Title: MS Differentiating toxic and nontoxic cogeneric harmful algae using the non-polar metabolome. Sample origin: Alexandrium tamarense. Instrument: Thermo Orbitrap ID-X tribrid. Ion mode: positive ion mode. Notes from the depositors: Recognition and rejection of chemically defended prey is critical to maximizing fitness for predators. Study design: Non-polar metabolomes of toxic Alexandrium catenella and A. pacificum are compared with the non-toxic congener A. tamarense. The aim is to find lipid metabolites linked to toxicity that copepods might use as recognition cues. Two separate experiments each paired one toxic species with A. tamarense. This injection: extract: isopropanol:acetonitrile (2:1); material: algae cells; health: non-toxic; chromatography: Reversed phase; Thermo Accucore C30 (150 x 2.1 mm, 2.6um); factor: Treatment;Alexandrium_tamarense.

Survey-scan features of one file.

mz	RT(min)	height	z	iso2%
170.066	0.73	3.3e6	1	16
223.989	0.73	2.0e6	1	26
242.000	0.73	1.6e6	1	26
284.047	0.73	9.6e5	1	36
265.016	0.73	9.3e5	1	-
252.144	0.73	7.0e5	-	-
152.036	0.73	6.6e5	-	-
179.074	0.73	6.2e5	-	-
570.359	0.73	6.0e5	2	-
261.031	0.73	5.0e5	1	-
224.990	0.73	4.9e5	-	-
171.067	0.73	4.5e5	-	-
746.464	0.73	4.4e5	1	-
180.102	0.74	1.9e6	-	-
174.149	0.74	1.5e6	1	-
202.180	0.74	1.4e6	1	-
254.987	0.74	1.3e6	1	49
245.113	0.74	1.3e6	1	-
227.139	0.74	1.1e6	1	-
274.018	0.74	1.1e6	1	52
160.133	0.74	9.3e5	-	-
283.175	0.74	9.3e5	-	-
680.424	0.74	8.0e5	2	-
263.989	0.74	7.6e5	-	-
231.971	0.74	7.2e5	1	43
244.958	0.74	6.6e5	-	-
190.056	0.74	6.1e5	-	-
193.089	0.74	6.1e5	-	-
265.986	0.74	5.9e5	-	-
160.037	0.74	5.7e5	-	-
166.086	0.74	5.4e5	-	-
152.071	0.74	5.4e5	-	-
489.314	0.74	5.2e5	2	-
157.058	0.74	4.7e5	-	-
533.340	0.74	4.4e5	-	-
353.119	0.74	3.6e5	-	-
467.301	0.74	3.5e5	2	-
672.409	0.74	3.3e5	-	-
415.120	0.74	3.3e5	-	-
658.411	0.75	1.2e6	2	-
636.398	0.75	9.3e5	2	-
614.385	0.75	8.6e5	2	-
592.372	0.75	7.9e5	2	-
724.451	0.75	7.0e5	2	-
916.569	0.75	5.7e5	1	-
181.108	0.75	5.5e5	-	-
657.367	0.75	5.3e5	-	-
203.022	0.75	4.3e5	-	-
511.327	0.75	4.0e5	-	-
526.333	0.75	3.9e5	-	-
171.149	0.75	3.8e5	-	-
790.490	0.75	3.8e5	2	-
768.477	0.75	3.6e5	2	-
740.464	0.76	3.2e6	1	9
213.091	0.76	3.0e6	1	-
153.034	0.76	2.7e6	1	14
171.044	0.76	2.4e6	1	16
349.183	0.76	2.0e6	1	-
184.032	0.76	1.8e6	-	-
784.490	0.76	1.8e6	1	8
393.210	0.76	1.7e6	1	-
828.516	0.76	1.3e6	1	-
305.157	0.76	1.3e6	-	-
437.236	0.76	1.0e6	-	-
267.014	0.76	9.3e5	-	-
525.288	0.76	9.1e5	1	-
872.542	0.76	8.9e5	1	-
481.262	0.76	8.9e5	1	-
298.012	0.76	8.8e5	-	-
569.314	0.76	8.6e5	1	-
702.438	0.76	7.8e5	2	-
308.041	0.76	7.7e5	-	-
423.275	0.76	7.6e5	2	-
202.042	0.76	7.3e5	-	-
613.341	0.76	6.7e5	1	-
203.062	0.76	6.1e5	-	-
166.065	0.76	5.6e5	-	-
681.518	0.76	5.0e5	-	-
548.346	0.76	4.7e5	2	-
518.329	0.76	4.3e5	3	-
300.009	0.76	4.2e5	-	-
317.043	0.76	3.9e5	-	-
960.595	0.76	3.8e5	-	-
746.966	0.76	3.7e5	2	-
1004.621	0.76	3.5e5	-	-
341.037	0.77	2.6e6	1	67
331.008	0.77	1.1e6	-	-
415.254	0.77	9.8e5	1	-
329.134	0.77	9.8e5	1	-
245.067	0.77	9.3e5	-	-
294.170	0.77	9.2e5	1	-
195.061	0.77	9.1e5	-	-
365.157	0.77	6.2e5	-	-
401.262	0.77	5.8e5	2	-
495.277	0.77	5.4e5	-	-
261.131	0.77	4.2e5	-	-
459.280	0.77	3.6e5	-	-
541.262	0.77	3.4e5	-	-
300.202	0.78	3.2e6	1	-
371.228	0.78	2.7e6	1	-
798.506	0.78	2.4e6	1	11
321.137	0.78	1.7e6	-	-
842.532	0.78	1.5e6	1	-
200.165	0.78	1.5e6	1	-
239.149	0.78	1.4e6	-	-
352.066	0.78	1.4e6	-	-
407.225	0.78	1.3e6	-	-
429.269	0.78	8.1e5	-	-
386.257	0.78	7.7e5	2	-
465.046	0.78	7.7e5	1	42
445.288	0.78	6.7e5	2	-
451.251	0.78	6.6e5	-	-
539.304	0.78	6.4e5	-	-
379.249	0.78	6.3e5	2	-
409.183	0.78	5.8e5	-	-
886.558	0.78	5.3e5	1	-
497.236	0.78	5.3e5	-	-
701.494	0.78	5.1e5	1	-
240.082	0.78	5.0e5	-	-
460.312	0.78	4.6e5	1	-
568.296	0.78	4.1e5	-	-
583.330	0.78	3.9e5	-	-
548.364	0.78	3.9e5	-	-
241.079	0.78	3.6e5	-	-
627.356	0.78	3.6e5	-	-
385.243	0.79	2.9e6	1	-
379.173	0.79	1.5e6	1	-
453.845	0.79	1.5e6	-	-
363.199	0.79	1.3e6	-	-
423.199	0.79	1.3e6	-	-
372.259	0.79	1.3e6	1	-
319.173	0.79	1.2e6	-	-
207.186	0.79	1.1e6	-	-
474.327	0.79	1.1e6	1	-
467.225	0.79	8.9e5	-	-
511.251	0.79	8.4e5	-	-
555.278	0.79	7.2e5	-	-
340.259	0.79	6.7e5	2	-
169.110	0.79	6.1e5	-	-
430.283	0.79	6.1e5	-	-
562.379	0.79	5.7e5	-	-
450.282	0.79	5.5e5	-	-
905.680	0.79	5.4e5	1	-
364.244	0.79	5.0e5	-	-
408.270	0.79	5.0e5	2	-
195.123	0.79	4.6e5	-	-
332.129	0.79	4.5e5	-	-
599.304	0.79	3.5e5	-	-
274.092	0.79	3.4e5	-	-
386.275	0.80	2.9e6	1	-
216.123	0.80	2.0e6	-	-
430.301	0.80	1.8e6	1	-
342.249	0.80	1.8e6	-	-
253.165	0.80	1.5e6	1	-
696.538	0.80	1.2e6	1	-
328.233	0.80	1.0e6	-	-
270.191	0.80	9.4e5	-	-
242.139	0.80	8.4e5	-	-
518.353	0.80	7.4e5	-	-
173.448	0.80	6.1e5	-	-
298.222	0.80	5.6e5	-	-
724.570	0.81	1.7e6	1	-
498.401	0.81	7.7e5	-	-
416.285	0.81	6.8e5	-	-
233.201	0.81	6.6e5	-	-
504.338	0.81	4.9e5	1	-
400.233	0.81	4.3e5	-	-
606.406	0.81	4.1e5	-	-
230.139	0.81	3.4e5	-	-
256.082	0.82	7.1e5	-	-
186.113	0.82	5.0e5	-	-
386.269	0.82	4.1e5	-	-
314.160	0.82	3.6e5	-	-
151.035	0.83	7.1e5	-	-
170.066	0.84	7.1e5	-	-
239.103	0.84	9.8e5	-	-
323.233	0.84	4.1e5	-	-
364.212	0.84	3.5e5	-	-
424.233	0.84	3.4e5	1	100
284.161	0.85	1.3e6	1	13
344.207	0.85	7.7e5	1	-
207.076	0.85	7.3e5	-	-
251.185	0.85	6.6e5	-	-
239.128	0.85	4.9e5	-	-
246.170	0.85	3.7e5	-	-
256.129	0.85	3.7e5	-	-
657.183	0.85	3.5e5	1	-
714.385	0.85	3.4e5	1	-
387.166	0.86	1.1e6	1	-
432.224	0.87	1.4e6	1	5
560.343	0.87	1.2e6	1	-
392.352	0.87	8.0e5	1	-
414.194	0.87	7.6e5	1	-
309.227	0.87	6.8e5	1	-
474.271	0.87	4.4e5	-	-
488.287	0.87	3.8e5	1	-
291.123	0.87	3.3e5	-	-
390.337	0.88	1.0e6	1	-
384.238	0.88	3.5e5	-	-
534.327	0.89	4.9e5	1	-
489.269	0.89	4.5e5	1	-
1479.007	0.89	4.3e5	1	44
171.149	0.90	1.6e6	-	-
351.180	0.90	8.8e5	1	-
275.139	0.90	5.6e5	1	12
237.149	0.91	5.9e5	1	-
345.272	0.91	3.9e5	1	-
396.238	0.91	3.3e5	1	-
376.233	0.92	5.4e5	1	-
354.984	0.92	4.5e5	-	-
346.310	0.93	9.4e5	1	-
432.259	0.93	4.8e5	1	17
528.374	0.94	6.1e5	2	-
550.387	0.94	3.7e5	2	-
950.662	0.95	9.1e5	1	17
506.361	0.95	8.2e5	2	-
484.348	0.95	7.0e5	2	-
994.688	0.95	4.4e5	1	23
548.307	0.96	3.3e6	1	4
774.558	0.96	2.3e6	1	9
818.584	0.96	2.1e6	1	14
862.610	0.96	1.8e6	1	16
906.636	0.96	1.3e6	1	15
686.505	0.96	1.2e6	1	9
642.479	0.96	7.8e5	1	-
398.200	0.96	5.4e5	1	-
462.335	0.96	5.3e5	2	-
451.165	0.96	5.0e5	1	-
440.322	0.96	4.3e5	2	-
598.453	0.96	3.7e5	1	-
730.531	0.96	1.8e6	1	9
553.262	0.96	1.3e6	1	-
618.385	0.96	4.7e5	1	-
263.164	0.96	3.6e5	-	-
619.479	0.97	6.7e5	1	-
588.374	0.98	3.3e6	1	6
228.196	0.98	5.6e5	1	-
283.154	0.98	5.0e5	-	-
328.212	0.98	4.5e5	1	-
649.467	0.98	4.5e5	1	-
273.123	0.98	4.3e5	-	-
528.353	0.98	4.0e5	-	-
552.353	1.01	3.0e6	1	6
524.322	1.01	2.4e6	1	5
343.188	1.01	6.9e5	1	-
257.128	1.01	4.4e5	-	-
453.278	1.02	8.0e5	1	-
408.220	1.02	7.4e5	1	-
529.277	1.02	6.5e5	1	-
495.325	1.02	4.0e5	1	-
500.379	1.02	3.5e5	1	-
578.369	1.03	7.0e5	1	-
576.353	1.04	4.9e5	1	-
594.364	1.07	4.4e5	-	-
477.380	1.08	2.5e6	1	5
463.364	1.08	2.2e6	1	3
393.286	1.08	1.1e6	1	-
421.317	1.08	9.9e5	1	-
376.259	1.08	6.8e5	1	-
446.311	1.08	9.2e5	1	-
271.144	1.08	7.5e5	1	-
376.357	1.08	7.0e5	1	-
269.295	1.09	9.3e5	1	-
710.426	1.10	7.8e5	1	10
343.296	1.10	3.5e5	1	-
682.395	1.11	7.5e5	1	7
470.332	1.12	3.9e5	1	-
514.359	1.12	3.7e5	1	-
332.316	1.12	3.4e5	-	-
516.332	1.14	1.5e6	1	7
702.494	1.14	1.3e6	1	8
1069.716	1.14	8.8e5	1	26
486.266	1.14	8.4e5	1	-
488.301	1.14	6.0e5	1	-
500.301	1.14	3.7e5	1	-
503.312	1.15	2.0e6	1	7
437.193	1.15	1.4e6	1	-
442.259	1.15	1.1e6	1	-
459.249	1.15	1.0e6	-	-
397.201	1.15	8.0e5	1	-
1086.743	1.15	4.7e5	1	29
504.276	1.15	3.6e5	1	-
474.285	1.15	3.4e5	1	-
244.263	1.16	6.2e5	-	-
354.984	1.17	2.8e6	1	17
637.127	1.17	6.1e5	1	28
271.144	1.17	3.8e5	-	-
623.111	1.18	8.4e5	1	29
536.007	1.18	6.4e5	1	29
581.065	1.18	3.9e5	-	-
432.251	1.19	2.9e6	1	3
387.193	1.19	1.4e6	1	-
474.298	1.19	7.8e5	1	-
662.463	1.19	7.4e5	1	-
488.314	1.19	5.6e5	-	-
639.387	1.19	3.8e5	1	-
346.310	1.20	8.9e5	1	-
332.316	1.20	4.6e5	1	-
758.563	1.20	4.3e5	1	14
360.181	1.20	1.6e6	1	-
802.589	1.20	5.1e5	1	11
890.641	1.20	4.5e5	1	-
934.667	1.20	3.6e5	1	17
337.105	1.21	6.0e5	1	-
846.615	1.21	5.7e5	1	14
277.180	1.22	4.2e5	1	-
958.552	1.23	8.6e5	1	23
695.325	1.23	7.2e5	1	8
337.237	1.23	5.2e5	1	-
295.190	1.23	3.4e5	1	-
372.274	1.24	3.1e6	-	-
414.321	1.24	4.9e5	1	-
508.327	1.25	1.3e6	1	4
244.264	1.25	6.7e5	1	-
724.442	1.26	1.2e6	1	8
437.193	1.26	1.0e6	1	-
696.411	1.27	4.6e5	1	-
271.144	1.27	3.8e5	-	-
692.416	1.29	3.5e5	-	-
358.259	1.30	1.1e6	1	-
373.278	1.30	6.3e5	-	-
400.306	1.30	3.6e5	1	-
309.206	1.31	4.7e5	1	-
349.199	1.31	3.8e5	-	-
640.463	1.32	4.5e5	1	-
1091.698	1.32	4.2e5	1	21
360.311	1.32	4.2e5	1	-
1086.743	1.32	4.0e5	1	-
697.341	1.32	3.1e6	1	8
1069.716	1.32	1.2e6	1	17
720.417	1.32	1.0e6	1	12
596.437	1.32	8.0e5	1	7
492.353	1.32	7.2e5	1	-
351.253	1.32	4.6e5	1	-
675.359	1.32	3.8e5	1	-
552.411	1.33	1.2e6	1	6
304.285	1.33	8.5e5	1	-
420.332	1.33	5.9e5	1	-
542.288	1.33	5.6e5	1	33
304.140	1.33	4.8e5	-	-
536.416	1.33	3.9e5	1	-
510.343	1.34	2.3e6	1	4
304.300	1.34	2.1e6	1	3
958.552	1.34	1.8e6	1	17
508.384	1.34	1.6e6	1	4
464.358	1.34	1.2e6	1	-
448.327	1.34	9.9e5	1	-
570.319	1.34	6.5e5	1	35
887.494	1.34	5.5e5	1	14
905.505	1.34	5.2e5	1	18
448.363	1.34	3.8e5	1	-
492.390	1.34	3.6e5	1	-
414.240	1.34	3.4e5	1	-
354.984	1.35	6.9e5	-	-
474.343	1.35	4.0e5	1	-
493.280	1.36	4.4e5	1	-
877.468	1.38	5.5e5	1	12
806.438	1.40	5.4e5	1	9
492.353	1.41	2.1e6	1	3
297.326	1.41	8.1e5	1	-
536.358	1.43	4.3e5	-	-
458.288	1.43	4.0e5	1	-
349.237	1.44	3.0e6	1	2
1043.555	1.44	1.2e6	1	18
257.190	1.44	9.9e5	1	-
493.280	1.44	8.8e5	1	-
511.290	1.44	8.6e5	1	-
512.358	1.44	4.5e5	1	45
331.227	1.44	3.8e5	1	-
354.984	1.45	5.2e5	-	-
664.385	1.45	1.0e6	1	10
637.229	1.45	9.1e5	1	10
629.347	1.45	5.3e5	1	9
542.390	1.47	3.7e5	1	-
525.344	1.49	1.7e6	1	5
718.401	1.50	1.2e6	1	10
553.208	1.50	5.1e5	1	-
332.331	1.52	2.4e6	1	-
536.358	1.52	2.1e6	1	6
398.326	1.52	6.4e5	1	-
163.075	1.52	3.8e5	1	-
724.442	1.53	8.6e5	1	14
293.211	1.53	4.0e5	1	-
388.212	1.54	3.3e6	1	-
163.075	1.54	6.7e5	1	-
343.154	1.54	4.9e5	1	-
259.206	1.54	4.4e5	1	-
365.136	1.54	3.9e5	1	-
700.455	1.54	3.8e5	1	29
677.379	1.54	3.6e5	1	23
351.253	1.55	2.9e6	1	2
558.364	1.55	2.6e6	1	5
512.358	1.55	2.6e6	1	4
376.357	1.55	1.8e6	1	-
752.473	1.55	1.0e6	1	11
513.306	1.55	7.6e5	1	-
1047.586	1.55	4.9e5	1	-
589.313	1.55	4.9e5	1	-
271.144	1.55	4.8e5	1	-
267.172	1.56	7.8e5	1	-
